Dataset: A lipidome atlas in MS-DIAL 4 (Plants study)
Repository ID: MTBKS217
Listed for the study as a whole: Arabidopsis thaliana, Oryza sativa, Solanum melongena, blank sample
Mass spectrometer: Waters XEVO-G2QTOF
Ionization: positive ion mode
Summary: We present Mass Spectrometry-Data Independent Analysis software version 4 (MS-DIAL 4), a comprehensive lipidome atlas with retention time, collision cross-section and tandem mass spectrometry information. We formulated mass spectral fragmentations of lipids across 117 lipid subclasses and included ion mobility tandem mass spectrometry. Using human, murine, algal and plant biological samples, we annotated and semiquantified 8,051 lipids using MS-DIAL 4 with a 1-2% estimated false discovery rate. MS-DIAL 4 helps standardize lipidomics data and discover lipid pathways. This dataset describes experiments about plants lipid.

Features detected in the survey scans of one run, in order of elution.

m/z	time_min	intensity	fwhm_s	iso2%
348.1652	1.54	1.0e3	2	-
139.0475	1.54	3.9e2	8	-
188.9594	1.55	1.2e3	7	-
349.1716	1.55	1.2e3	2	-
187.1286	1.55	3.4e2	2	-
521.3448	1.55	2.0e3	3	-
585.4224	1.55	8.7e2	6	-
811.5074	1.55	4.3e2	1	-
633.4167	1.55	3.5e2	3	-
369.1280	1.55	2.7e2	5	-
391.2725	1.56	7.6e2	3	-
838.5286	1.56	4.4e2	4	-
450.2686	1.56	4.2e2	2	-
255.2258	1.56	3.5e2	3	-
337.2734	1.56	9.7e2	4	-
618.4204	1.56	7.2e2	5	-
449.2623	1.57	9.0e2	4	-
234.0533	1.57	4.8e2	4	-
590.4305	1.57	4.4e2	1	-
366.3303	1.57	2.9e2	2	-
293.1784	1.57	2.9e2	2	-
599.4004	1.57	6.7e2	2	-
435.2900	1.57	3.1e2	2	-
227.1676	1.57	2.9e2	3	-
537.2996	1.58	2.1e3	4	-
792.4818	1.58	9.0e2	2	-
258.1208	1.58	7.2e2	1	-
241.2104	1.58	2.9e2	2	-
146.9775	1.58	2.8e2	1	-
353.2681	1.59	1.7e3	4	-
533.3545	1.59	9.9e2	5	-
546.4073	1.59	4.4e2	3	-
228.1938	1.59	4.3e2	3	-
678.4554	1.59	4.2e2	2	-
810.5054	1.59	4.1e2	2	-
228.1968	1.59	4.6e2	2	-
284.3316	1.59	3.3e2	4	-
171.1494	1.60	1.1e3	15	-
129.0683	1.60	2.9e2	2	-
155.9758	1.60	6.7e2	7	-
615.4097	1.60	5.5e2	1	-
129.1021	1.60	5.4e2	4	-
515.3275	1.60	5.2e2	2	-
287.2242	1.60	3.5e2	7	-
313.2753	1.60	3.1e2	3	-
279.1780	1.60	2.7e2	3	-
144.9834	1.60	4.1e2	2	-
198.1555	1.60	3.0e2	3	-
181.1217	1.61	1.2e3	3	-
478.3023	1.61	9.5e2	2	-
301.2172	1.61	7.9e2	3	-
792.4943	1.61	6.9e2	2	-
295.2267	1.61	4.2e2	2	-
599.4312	1.61	3.7e2	2	-
706.4718	1.61	3.6e2	2	-
415.3200	1.61	2.7e2	1	-
399.3258	1.61	1.7e3	4	-
602.4316	1.61	8.5e2	3	-
658.4110	1.61	8.0e2	4	-
182.9855	1.61	7.1e2	6	-
810.4925	1.61	6.1e2	3	-
794.5073	1.61	5.2e2	2	-
478.2927	1.62	1.6e3	2	-
353.2732	1.62	1.0e3	2	-
759.4618	1.62	4.6e2	2	-
199.1697	1.62	1.2e3	5	-
663.3683	1.62	3.1e2	3	-
241.2134	1.62	2.7e2	2	-
616.4030	1.62	2.7e2	3	-
404.2363	1.63	7.0e2	2	-
151.0965	1.63	2.9e2	3	-
601.4247	1.63	1.7e3	6	-
479.2951	1.63	3.2e2	2	-
195.1280	1.63	3.1e2	2	-
633.4195	1.63	2.9e2	4	-
139.0500	1.63	2.8e2	2	-
803.4939	1.64	1.3e3	3	-
662.4345	1.64	6.0e2	1	-
403.2325	1.64	2.3e3	3	-
391.2855	1.64	8.1e2	5	-
641.4342	1.64	7.0e2	3	-
827.4948	1.64	3.8e2	2	-
329.1599	1.64	6.1e2	3	-
641.4413	1.65	7.9e2	4	-
329.1558	1.65	4.9e2	4	-
502.3821	1.65	4.3e2	5	-
810.5166	1.65	3.8e2	3	-
827.4771	1.65	3.1e2	3	-
570.4591	1.65	2.8e2	2	-
190.9583	1.65	1.4e3	42	-
279.1546	1.65	9.6e2	2	-
804.4997	1.65	6.6e2	3	-
269.2007	1.65	2.8e2	2	-
114.0914	1.65	2.8e2	7	-
825.4782	1.66	1.5e3	2	-
302.3008	1.66	9.3e2	2	-
602.4239	1.66	5.5e2	3	-
522.3529	1.66	5.4e2	1	-
241.1998	1.66	3.3e2	1	-
397.3068	1.66	7.3e2	2	-
1000.5704	1.66	3.8e2	1	-
118.0883	1.66	3.5e2	2	-
228.1902	1.66	2.9e2	5	-
458.3411	1.67	1.1e3	2	-
862.5477	1.67	4.0e2	2	-
780.5400	1.67	3.3e2	2	-
113.0693	1.67	3.3e2	2	-
227.1684	1.67	2.7e2	3	-
139.0484	1.67	3.6e2	2	-
633.3952	1.68	3.3e2	6	-
458.3630	1.68	3.2e2	2	-
599.4018	1.68	9.3e2	2	-
155.9738	1.68	4.4e2	2	-
504.3131	1.68	4.3e2	1	-
633.4302	1.68	4.0e2	3	-
873.5035	1.68	2.8e2	6	-
302.3067	1.69	1.6e3	3	-
147.9323	1.69	1.3e3	10	-
197.0017	1.69	1.2e3	10	-
228.2341	1.69	1.0e3	2	-
539.3492	1.69	4.8e2	2	-
411.2848	1.69	4.1e2	2	-
478.2898	1.69	9.7e2	3	-
1034.5742	1.69	3.4e2	2	-
241.2081	1.69	2.9e2	2	-
171.1518	1.69	7.3e2	1	-
458.3479	1.69	6.6e2	1	-
810.4987	1.69	5.5e2	1	-
118.0865	1.69	5.2e2	2	-
392.2885	1.69	3.9e2	2	-
679.4465	1.69	3.1e2	2	-
616.4064	1.69	2.9e2	3	-
414.3235	1.70	5.7e2	2	-
301.2866	1.70	3.5e2	2	-
538.3539	1.70	1.2e3	4	-
300.3000	1.70	7.1e2	2	-
255.2232	1.70	3.7e2	2	-
615.4173	1.71	6.6e2	1	-
575.4060	1.71	5.2e2	2	-
309.2267	1.71	3.9e2	2	-
183.1082	1.71	3.6e2	1	-
599.4208	1.71	2.9e2	2	-
111.0925	1.71	2.8e2	9	-
228.2352	1.71	6.6e2	1	-
129.1008	1.71	5.0e2	4	-
574.3955	1.71	4.7e2	4	-
300.2896	1.71	4.6e2	2	-
674.4197	1.71	3.9e2	1	-
408.2671	1.72	9.3e2	5	-
585.4115	1.72	4.8e2	2	-
129.1041	1.72	4.7e2	2	-
370.2932	1.72	6.9e2	2	-
279.1611	1.72	6.7e2	3	-
340.3902	1.72	4.4e2	1	-
658.4219	1.72	4.3e2	2	-
188.9589	1.73	1.4e3	18	-
633.4169	1.73	7.1e2	4	-
616.4028	1.73	5.0e2	2	-
530.3668	1.73	7.0e2	3	-
289.2382	1.73	2.1e3	2	-
672.4221	1.73	1.4e3	2	-
600.4149	1.73	6.7e2	1	-
171.1529	1.73	6.2e2	2	-
290.2451	1.73	3.4e2	5	-
601.4198	1.74	1.8e3	4	-
215.0214	1.74	8.8e2	2	-
599.4110	1.74	4.2e2	3	-
372.3480	1.74	3.1e2	2	-
677.3748	1.74	2.7e2	4	-
615.4036	1.74	6.3e2	6	-
840.5288	1.74	3.6e2	1	-
241.2176	1.74	3.5e2	4	-
407.2674	1.74	2.9e2	3	-
199.1699	1.75	9.9e2	5	-
107.0690	1.75	4.8e2	1	-
279.2322	1.75	2.8e2	2	-
297.2461	1.75	2.7e2	1	-
289.2407	1.75	1.5e3	1	-
228.2000	1.75	5.8e2	1	-
155.9761	1.75	5.3e2	4	-
855.4727	1.75	3.4e2	3	-
414.3117	1.75	2.9e2	1	-
600.4048	1.76	4.4e2	3	-
650.3913	1.76	3.9e2	2	-
370.3005	1.76	9.8e2	2	-
322.2717	1.76	6.5e2	1	-
810.4948	1.76	3.3e2	2	-
496.3423	1.76	3.0e2	3	-
784.4771	1.77	1.2e3	2	-
486.3466	1.77	5.5e2	2	-
255.2309	1.77	4.2e2	2	-
273.1473	1.77	3.4e2	2	-
438.3730	1.77	3.1e2	2	-
368.2547	1.77	6.5e2	2	-
616.4170	1.77	5.2e2	2	-
183.1022	1.77	3.9e2	4	-
215.0276	1.77	3.4e2	2	-
130.0639	1.77	3.0e2	3	-
367.2648	1.77	2.5e3	3	-
149.9320	1.77	1.5e3	37	-
326.2678	1.77	8.4e2	4	-
630.4479	1.78	6.4e2	2	-
350.2606	1.78	4.3e2	2	-
342.3366	1.78	3.9e2	2	-
613.4028	1.78	3.7e2	4	-
118.0858	1.78	3.0e2	2	-
617.4145	1.78	4.7e2	5	-
604.4509	1.78	4.4e2	2	-
274.1550	1.79	7.2e2	2	-
630.4210	1.79	3.9e2	3	-
174.1295	1.79	1.6e3	4	-
487.2929	1.79	8.6e2	2	-
584.4254	1.79	6.5e2	3	-
327.2555	1.79	4.6e2	4	-
684.4144	1.79	4.3e2	3	-
183.0975	1.80	5.6e2	4	-
234.0548	1.80	4.9e2	3	-
344.2759	1.80	3.5e2	3	-
836.0647	1.80	9.7e2	3	-
633.4108	1.80	9.1e2	3	-
275.2581	1.80	4.0e2	2	-
355.2792	1.80	3.2e2	3	-
392.2784	1.80	3.0e2	7	-
283.2588	1.80	3.0e2	5	-
836.6630	1.81	2.4e3	5	-
228.2327	1.81	1.7e3	4	-
1392.7602	1.81	1.1e3	4	-
383.3313	1.81	1.0e3	4	-
1058.5586	1.81	5.4e2	4	-
836.2524	1.82	2.7e3	4	-
839.0658	1.82	9.0e2	3	-
1398.4151	1.82	7.2e2	4	-
599.4090	1.82	6.2e2	8	-
1398.1060	1.82	5.2e2	4	-
539.3172	1.82	4.8e2	4	-
615.3980	1.82	4.5e2	3	-
535.3646	1.82	4.0e2	6	-
792.4966	1.82	3.5e2	2	-
836.4560	1.83	2.5e3	4	-
398.2901	1.83	2.5e3	6	-
836.8595	1.83	1.5e3	4	-
839.4617	1.83	1.0e3	3	-
672.4233	1.83	9.8e2	2	-
839.6551	1.83	8.9e2	3	-
658.4210	1.83	8.2e2	6	-
182.9856	1.83	6.1e2	14	-
468.3878	1.83	5.8e2	4	-
839.8564	1.83	5.8e2	4	-
837.0475	1.83	5.7e2	4	-
1398.7680	1.83	4.1e2	5	-
107.0691	1.83	3.7e2	4	-
287.2207	1.83	3.3e2	15	-
617.4207	1.84	4.1e2	4	-
285.2392	1.84	2.9e2	4	-
815.4593	1.86	2.8e2	4	-
518.3218	1.87	3.7e2	6	-
181.1172	1.87	3.6e2	3	-
615.2429	1.87	2.6e3	4	18
614.2377	1.87	2.0e3	4	-
794.5115	1.87	1.4e3	4	-
522.3512	1.88	1.4e3	2	-
743.4710	1.88	1.4e3	3	-
812.5161	1.88	1.4e3	4	-
228.1975	1.88	1.2e3	4	-
199.1684	1.88	9.7e2	4	-
633.4177	1.88	9.4e2	4	-
581.4174	1.88	8.7e2	3	-
616.4141	1.88	8.4e2	6	-
129.1056	1.88	5.5e2	5	-
802.4812	1.88	3.2e2	3	-
619.4362	1.89	1.4e3	4	-
794.4879	1.89	1.3e3	2	-
615.4053	1.89	1.1e3	5	-
359.0998	1.89	9.3e2	2	-
279.1598	1.89	7.1e2	12	-
534.3683	1.89	6.5e2	7	-
811.5265	1.89	6.0e2	3	-
634.4105	1.89	4.7e2	6	-
275.2593	1.89	4.6e2	4	-
889.5192	1.89	4.4e2	2	-
139.0416	1.89	4.2e2	3	-
181.1269	1.89	4.0e2	5	-
811.4907	1.89	3.9e2	2	-
287.2264	1.89	3.3e2	8	-
283.2667	1.89	3.2e2	4	-
603.4292	1.89	3.1e2	5	-
828.5067	1.90	1.3e3	2	-
810.4975	1.90	1.1e3	3	-
277.2900	1.90	7.2e2	4	-
812.5103	1.90	1.2e3	6	-
1052.3229	1.90	6.9e2	2	-
114.0905	1.90	6.2e2	1	-
817.4726	1.90	5.7e2	4	-
826.5149	1.90	4.6e2	2	-
118.0868	1.90	4.0e2	6	-
833.4581	1.91	1.9e3	3	-
111.1161	1.91	4.9e2	13	-
584.4138	1.91	4.3e2	3	-
1044.3363	1.93	2.7e3	6	-
1387.4336	1.93	2.6e3	5	-
832.8640	1.93	1.1e3	4	-
836.0639	1.94	2.0e3	4	-
1392.7686	1.94	1.4e3	8	-
1046.0861	1.94	1.3e3	9	-
1393.1068	1.94	1.2e3	6	-
149.9304	1.94	1.1e3	21	-
1393.4179	1.94	5.3e2	6	-
614.4838	1.94	2.8e2	6	-
359.2793	1.96	1.3e3	7	-
336.2562	1.96	7.9e2	8	-
392.2628	1.96	6.0e2	9	-
461.1690	1.98	7.0e2	6	-
702.4852	1.98	6.2e2	8	-
177.1647	1.98	5.2e2	7	-
405.2647	1.98	4.1e2	5	-
784.4796	2.00	1.0e3	4	-
412.3387	2.00	7.4e2	4	-
615.3966	2.00	3.6e2	5	-
1259.9228	2.00	2.8e2	9	-
149.0236	2.03	1.1e3	6	-
584.4239	2.03	6.7e2	11	-
810.5101	2.03	3.3e2	4	-
602.4259	2.05	1.9e3	5	-
813.5169	2.05	8.7e2	7	-
660.4232	2.05	6.7e2	7	-
646.4613	2.06	1.4e3	6	-
196.9998	2.06	1.0e3	4	-
629.4544	2.06	8.2e2	3	-
199.1703	2.06	6.7e2	13	-
647.4736	2.06	4.9e2	8	-
482.4035	2.06	4.5e2	11	-
719.4719	2.06	4.3e2	3	-
675.4513	2.06	3.8e2	6	-
599.4163	2.06	3.5e2	7	-
156.1144	2.06	2.7e2	17	-
674.4389	2.07	1.1e3	8	-
718.4553	2.07	5.5e2	5	-
700.4523	2.08	2.3e3	10	-
672.2699	2.08	6.4e2	2	-
799.4898	2.08	6.1e2	4	-
258.1174	2.08	4.9e2	2	-
155.9769	2.08	3.9e2	11	-
254.2454	2.08	3.2e2	4	-
182.9871	2.08	6.0e2	7	-
435.2811	2.08	3.9e2	5	-
671.2751	2.08	7.0e2	2	-
197.0041	2.08	6.4e2	3	-
603.4293	2.08	5.6e2	4	-
181.1208	2.08	5.1e2	12	-
686.4512	2.08	4.1e2	9	-
319.2921	2.08	2.9e2	4	-
299.2493	2.08	2.8e2	7	-
632.3959	2.09	3.9e2	3	-
810.4948	2.09	3.4e2	3	-
600.4183	2.09	1.5e3	4	-
353.2645	2.09	1.3e3	3	-
324.2837	2.09	9.6e2	3	-
312.3598	2.09	8.6e2	3	-
701.4598	2.09	7.8e2	6	-
196.9940	2.09	5.6e2	4	-
111.0939	2.09	3.1e2	2	-
255.2317	2.11	6.5e2	2	-
311.2578	2.11	3.0e2	5	-
329.2668	2.12	1.7e3	4	-
770.4595	2.12	1.4e3	4	-
351.2474	2.12	7.0e2	4	-
279.1603	2.12	6.5e2	5	-
599.4186	2.12	5.8e2	8	-
504.3219	2.12	4.1e2	7	-
568.3134	2.13	6.0e2	6	-
1044.8228	2.13	5.9e2	5	-
771.4837	2.13	5.1e2	6	-
887.4757	2.13	4.9e2	3	-
572.3858	2.13	3.7e2	3	-
624.4368	2.14	1.8e3	3	-
710.4443	2.14	1.4e3	6	-
184.0738	2.14	1.2e3	3	-
715.4074	2.14	1.2e3	3	-
1049.0716	2.14	7.5e2	6	-
1045.0728	2.14	7.2e2	4	-
593.3392	2.14	7.2e2	3	-
900.5330	2.14	7.0e2	4	-
1048.8229	2.14	6.7e2	3	-
179.0696	2.14	5.3e2	3	-
691.2558	2.14	5.1e2	3	-
1044.5838	2.14	4.8e2	3	-
291.1987	2.14	3.1e2	5	-
512.3342	2.15	1.9e3	3	-
824.5484	2.15	1.5e3	3	-
1195.6500	2.15	1.2e3	2	-
375.2672	2.15	9.3e2	4	-
604.3425	2.15	8.9e2	3	-
771.5063	2.15	8.2e2	3	-
710.4549	2.15	6.6e2	4	-
838.5324	2.15	6.6e2	7	-
840.5440	2.15	6.4e2	7	-
693.4235	2.15	3.8e2	3	-
829.5107	2.15	3.7e2	5	-
712.4560	2.16	3.3e2	6	-
352.3179	2.17	2.4e3	5	-
